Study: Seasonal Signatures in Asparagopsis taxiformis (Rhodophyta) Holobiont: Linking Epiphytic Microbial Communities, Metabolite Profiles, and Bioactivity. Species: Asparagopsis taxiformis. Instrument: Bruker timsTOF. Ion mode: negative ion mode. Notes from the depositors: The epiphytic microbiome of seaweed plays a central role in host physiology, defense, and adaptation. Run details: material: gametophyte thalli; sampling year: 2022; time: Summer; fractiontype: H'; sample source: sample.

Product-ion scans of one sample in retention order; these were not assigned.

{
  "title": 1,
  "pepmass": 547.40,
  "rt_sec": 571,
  "msms": [
  {"mz": 547.41, "intensity": 900},
  {"mz": 531.37, "intensity": 133},
  {"mz": 333.21, "intensity": 372},
  {"mz": 228.21, "intensity": 147},
  {"mz": 227.20, "intensity": 839},
  {"mz": 214.19, "intensity": 218},
  {"mz": 213.19, "intensity": 999},
  {"mz": 172.84, "intensity": 218},
  {"mz": 126.90, "intensity": 211}
]
}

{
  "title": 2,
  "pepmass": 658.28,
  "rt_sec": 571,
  "msms": [
  {"mz": 284.26, "intensity": 342},
  {"mz": 126.91, "intensity": 999}
]
}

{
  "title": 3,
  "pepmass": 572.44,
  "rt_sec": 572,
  "msms": [
  {"mz": 572.44, "intensity": 999},
  {"mz": 509.26, "intensity": 480},
  {"mz": 490.45, "intensity": 473},
  {"mz": 126.91, "intensity": 250}
]
}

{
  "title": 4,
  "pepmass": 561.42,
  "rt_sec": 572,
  "msms": [
  {"mz": 561.42, "intensity": 626},
  {"mz": 333.21, "intensity": 588},
  {"mz": 319.20, "intensity": 225},
  {"mz": 255.23, "intensity": 244},
  {"mz": 241.22, "intensity": 220},
  {"mz": 227.21, "intensity": 277},
  {"mz": 126.90, "intensity": 999}
]
}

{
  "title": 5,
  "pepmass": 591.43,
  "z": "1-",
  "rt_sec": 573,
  "msms": [
  {"mz": 591.43, "intensity": 999},
  {"mz": 589.47, "intensity": 32},
  {"mz": 533.35, "intensity": 31},
  {"mz": 350.21, "intensity": 52},
  {"mz": 349.21, "intensity": 316},
  {"mz": 257.21, "intensity": 91},
  {"mz": 243.19, "intensity": 34},
  {"mz": 241.22, "intensity": 211},
  {"mz": 161.10, "intensity": 43},
  {"mz": 126.91, "intensity": 103},
  {"mz": 116.93, "intensity": 60}
]
}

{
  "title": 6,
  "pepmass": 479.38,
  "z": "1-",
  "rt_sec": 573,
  "msms": [
  {"mz": 479.36, "intensity": 999},
  {"mz": 421.29, "intensity": 735}
]
}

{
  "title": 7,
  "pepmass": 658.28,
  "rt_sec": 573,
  "msms": [
  {"mz": 613.33, "intensity": 250},
  {"mz": 126.90, "intensity": 999}
]
}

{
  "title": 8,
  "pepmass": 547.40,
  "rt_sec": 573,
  "msms": [
  {"mz": 547.40, "intensity": 999},
  {"mz": 319.19, "intensity": 380},
  {"mz": 227.20, "intensity": 958},
  {"mz": 216.83, "intensity": 268},
  {"mz": 213.19, "intensity": 583},
  {"mz": 126.90, "intensity": 375}
]
}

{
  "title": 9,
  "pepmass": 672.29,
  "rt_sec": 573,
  "msms": [
  {"mz": 468.25, "intensity": 313},
  {"mz": 284.26, "intensity": 477},
  {"mz": 172.91, "intensity": 242},
  {"mz": 126.91, "intensity": 999}
]
}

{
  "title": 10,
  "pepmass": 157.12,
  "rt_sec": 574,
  "msms": [
  {"mz": 157.12, "intensity": 999}
]
}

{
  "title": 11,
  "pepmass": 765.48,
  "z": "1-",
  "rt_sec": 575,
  "msms": [
  {"mz": 765.48, "intensity": 999},
  {"mz": 126.91, "intensity": 61}
]
}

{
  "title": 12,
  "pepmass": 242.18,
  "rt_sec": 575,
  "msms": [
  {"mz": 242.17, "intensity": 550},
  {"mz": 226.15, "intensity": 249},
  {"mz": 225.15, "intensity": 999},
  {"mz": 224.17, "intensity": 235},
  {"mz": 181.16, "intensity": 584},
  {"mz": 112.99, "intensity": 277}
]
}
